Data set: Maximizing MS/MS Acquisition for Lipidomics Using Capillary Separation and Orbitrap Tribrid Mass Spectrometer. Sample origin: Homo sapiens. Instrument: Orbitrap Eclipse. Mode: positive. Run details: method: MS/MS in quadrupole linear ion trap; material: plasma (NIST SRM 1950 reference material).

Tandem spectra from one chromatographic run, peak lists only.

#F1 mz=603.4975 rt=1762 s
mz 66.995 abund 12
mz 69.040 abund 13
mz 71.061 abund 9
mz 81.049 abund 37
mz 83.036 abund 19
mz 85.049 abund 10
mz 95.110 abund 36
mz 135.069 abund 10
mz 250.226 abund 11
mz 262.258 abund 100
mz 263.209 abund 79
mz 265.165 abund 18
mz 280.293 abund 14
mz 281.331 abund 10
mz 299.361 abund 28
mz 344.345 abund 22
mz 568.568 abund 23
mz 585.570 abund 17

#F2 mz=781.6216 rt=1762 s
mz 86.111 abund 19
mz 146.867 abund 29
mz 184.056 abund 91
mz 185.014 abund 13
mz 576.575 abund 21
mz 597.571 abund 8
mz 598.605 abund 100
mz 722.542 abund 65

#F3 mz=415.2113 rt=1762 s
mz 119.087 abund 100
mz 120.058 abund 51
mz 151.047 abund 5
mz 346.071 abund 5

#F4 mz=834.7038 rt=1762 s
mz 86.049 abund 7
mz 184.128 abund 100
mz 185.102 abund 5
mz 651.611 abund 26
mz 775.640 abund 12

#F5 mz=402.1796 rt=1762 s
mz 72.973 abund 16
mz 91.027 abund 15
mz 99.088 abund 28
mz 149.004 abund 17
mz 150.971 abund 17
mz 166.979 abund 14
mz 221.025 abund 26
mz 223.088 abund 55
mz 225.021 abund 54
mz 226.064 abund 24
mz 227.048 abund 100
mz 239.156 abund 26
mz 239.976 abund 17
mz 241.092 abund 33
mz 297.034 abund 54
mz 299.253 abund 12
mz 300.948 abund 20
mz 314.961 abund 19

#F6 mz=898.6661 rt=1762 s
mz 86.058 abund 14
mz 146.901 abund 25
mz 184.045 abund 42
mz 693.625 abund 11
mz 693.988 abund 6
mz 715.675 abund 50
mz 839.694 abund 100

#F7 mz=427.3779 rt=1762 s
mz 57.030 abund 14
mz 71.971 abund 13
mz 72.967 abund 12
mz 84.080 abund 12
mz 85.018 abund 12
mz 123.126 abund 11
mz 163.002 abund 11
mz 164.038 abund 14
mz 165.055 abund 100
mz 166.088 abund 58
mz 177.064 abund 12
mz 193.249 abund 14
mz 202.163 abund 19
mz 203.081 abund 12
mz 205.087 abund 12
mz 206.251 abund 12
mz 216.119 abund 28
mz 360.092 abund 32

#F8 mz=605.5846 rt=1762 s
mz 81.060 abund 4
mz 95.074 abund 6
mz 225.203 abund 6
mz 263.215 abund 4
mz 271.193 abund 5
mz 299.317 abund 92
mz 345.304 abund 100
mz 569.622 abund 73

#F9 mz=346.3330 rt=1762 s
mz 54.938 abund 34
mz 56.984 abund 100
mz 67.026 abund 53
mz 72.898 abund 34
mz 75.059 abund 41
mz 80.997 abund 58
mz 83.047 abund 97
mz 84.082 abund 33
mz 85.105 abund 41
mz 93.084 abund 39
mz 95.092 abund 88
mz 98.067 abund 30
mz 109.115 abund 37
mz 111.113 abund 40
mz 121.098 abund 93
mz 135.159 abund 56
mz 149.038 abund 32
mz 271.230 abund 36

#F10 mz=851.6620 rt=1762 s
mz 86.082 abund 6
mz 184.081 abund 100
mz 185.107 abund 25
mz 186.098 abund 10

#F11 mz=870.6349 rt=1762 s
mz 86.071 abund 17
mz 95.112 abund 4
mz 146.968 abund 38
mz 666.609 abund 5
mz 687.570 abund 6
mz 688.607 abund 64
mz 811.592 abund 7
mz 812.633 abund 100

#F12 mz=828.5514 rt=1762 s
mz 86.097 abund 8
mz 146.874 abund 6
mz 184.094 abund 100
mz 185.121 abund 6
mz 623.535 abund 4
mz 645.535 abund 45
mz 769.445 abund 15

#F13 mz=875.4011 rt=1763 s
mz 184.065 abund 100
mz 185.052 abund 12
mz 314.297 abund 18
mz 315.241 abund 27

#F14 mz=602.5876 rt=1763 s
mz 81.013 abund 5
mz 95.078 abund 5
mz 109.136 abund 5
mz 250.290 abund 10
mz 262.220 abund 100
mz 264.259 abund 18
mz 280.214 abund 18
mz 282.281 abund 4
mz 584.568 abund 8

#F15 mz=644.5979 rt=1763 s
mz 94.979 abund 4
mz 183.999 abund 6
mz 250.235 abund 14
mz 262.293 abund 100
mz 264.264 abund 15
mz 280.305 abund 13
mz 608.739 abund 5
mz 626.632 abund 17

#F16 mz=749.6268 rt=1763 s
mz 146.952 abund 25
mz 184.105 abund 100
mz 185.036 abund 17
mz 186.026 abund 5
mz 603.545 abund 9
mz 625.560 abund 65

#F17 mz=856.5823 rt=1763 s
mz 86.087 abund 15
mz 146.934 abund 16
mz 184.059 abund 68
mz 185.154 abund 4
mz 502.317 abund 4
mz 651.538 abund 10
mz 673.585 abund 100
mz 797.644 abund 36

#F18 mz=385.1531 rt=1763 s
mz 73.018 abund 22
mz 149.048 abund 24
mz 151.078 abund 13
mz 166.984 abund 17
mz 221.052 abund 22
mz 222.070 abund 14
mz 223.053 abund 28
mz 225.062 abund 61
mz 226.162 abund 13
mz 227.033 abund 100
mz 238.986 abund 27
mz 241.056 abund 42
mz 246.002 abund 11
mz 300.822 abund 12
mz 301.201 abund 13
mz 331.102 abund 19
mz 358.840 abund 22
mz 369.219 abund 19

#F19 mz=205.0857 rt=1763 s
mz 54.917 abund 27
mz 68.892 abund 34
mz 83.052 abund 33
mz 84.030 abund 30
mz 87.034 abund 30
mz 97.035 abund 30
mz 119.017 abund 46
mz 121.983 abund 100
mz 132.982 abund 48
mz 146.138 abund 37
mz 148.893 abund 97
mz 149.807 abund 93
mz 150.183 abund 78
mz 160.125 abund 40
mz 164.028 abund 79
mz 165.026 abund 63
mz 177.978 abund 58
mz 188.098 abund 80

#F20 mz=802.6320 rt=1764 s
mz 146.978 abund 12
mz 184.092 abund 100
mz 185.066 abund 24
mz 186.079 abund 10
mz 313.314 abund 4
mz 343.335 abund 9
mz 344.426 abund 8
mz 599.506 abund 6
mz 621.588 abund 68
mz 745.486 abund 23

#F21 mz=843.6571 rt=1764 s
mz 86.121 abund 5
mz 183.982 abund 100
mz 184.999 abund 29
mz 186.000 abund 19
mz 784.610 abund 4
mz 843.662 abund 10

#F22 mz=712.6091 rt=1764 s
mz 80.949 abund 4
mz 83.011 abund 5
mz 95.068 abund 11
mz 109.111 abund 10
mz 155.100 abund 5
mz 184.111 abund 6
mz 299.177 abund 4
mz 339.319 abund 5
mz 425.397 abund 6
mz 439.391 abund 39
mz 453.367 abund 35
mz 467.453 abund 19
mz 523.638 abund 19
mz 537.545 abund 17
mz 570.569 abund 12
mz 571.572 abund 100
mz 610.633 abund 14
mz 694.608 abund 4

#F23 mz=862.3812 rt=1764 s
mz 146.942 abund 37
mz 183.972 abund 58
mz 264.179 abund 10
mz 342.295 abund 12
mz 657.625 abund 27
mz 679.630 abund 100
mz 802.420 abund 9
mz 803.626 abund 38

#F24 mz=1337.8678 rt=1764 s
mz 167.908 abund 12
mz 262.205 abund 100
mz 263.083 abund 13
mz 265.317 abund 12
mz 280.034 abund 36
mz 368.230 abund 11
mz 517.128 abund 18
mz 587.133 abund 20
mz 589.231 abund 13
mz 614.527 abund 32
mz 626.581 abund 16
mz 632.590 abund 30
mz 638.633 abund 18
mz 666.511 abund 19
mz 679.711 abund 19
mz 688.726 abund 13
mz 750.642 abund 14
mz 1119.079 abund 11

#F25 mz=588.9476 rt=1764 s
mz 66.979 abund 7
mz 225.036 abund 6
mz 299.281 abund 30
mz 346.378 abund 37
mz 356.753 abund 100
mz 371.775 abund 46
mz 398.271 abund 5
mz 398.650 abund 13
mz 399.028 abund 24
mz 413.669 abund 19
mz 430.873 abund 12
mz 439.670 abund 6
mz 440.356 abund 6
mz 440.882 abund 37
mz 455.891 abund 22
mz 482.804 abund 8
mz 497.822 abund 8
mz 570.639 abund 26

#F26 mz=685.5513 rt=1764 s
mz 91.025 abund 4
mz 148.884 abund 4
mz 184.152 abund 17
mz 225.178 abund 5
mz 355.013 abund 6
mz 355.991 abund 6
mz 359.017 abund 12
mz 359.971 abund 13
mz 429.021 abund 6
mz 430.022 abund 7
mz 538.478 abund 7
mz 552.574 abund 5
mz 570.555 abund 100

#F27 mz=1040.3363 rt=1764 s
mz 149.005 abund 14
mz 167.026 abund 12
mz 221.038 abund 9
mz 223.178 abund 8
mz 224.938 abund 6
mz 269.320 abund 6
mz 281.078 abund 8
mz 284.981 abund 37
mz 298.997 abund 38
mz 341.037 abund 10
mz 344.942 abund 6
mz 355.029 abund 100
mz 359.028 abund 59
mz 371.084 abund 9
mz 373.070 abund 6
mz 414.982 abund 17
mz 429.157 abund 16
mz 445.244 abund 9

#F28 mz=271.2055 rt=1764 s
mz 54.939 abund 19
mz 69.071 abund 12
mz 71.000 abund 15
mz 80.987 abund 16
mz 83.037 abund 13
mz 95.050 abund 18
mz 99.063 abund 18
mz 109.020 abund 17
mz 121.035 abund 17
mz 130.072 abund 33
mz 142.019 abund 100
mz 143.011 abund 14
mz 147.114 abund 23
mz 211.151 abund 14
mz 215.093 abund 19
mz 228.914 abund 20
mz 229.267 abund 22
mz 253.122 abund 22

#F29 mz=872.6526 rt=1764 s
mz 81.103 abund 5
mz 86.117 abund 20
mz 95.114 abund 4
mz 146.977 abund 37
mz 184.032 abund 83
mz 667.644 abund 7
mz 688.560 abund 8
mz 689.614 abund 51
mz 812.586 abund 11
mz 813.611 abund 100
mz 814.364 abund 6

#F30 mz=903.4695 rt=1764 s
mz 86.032 abund 8
mz 124.960 abund 4
mz 184.067 abund 100
mz 185.024 abund 18
mz 306.108 abund 6
mz 633.404 abund 11
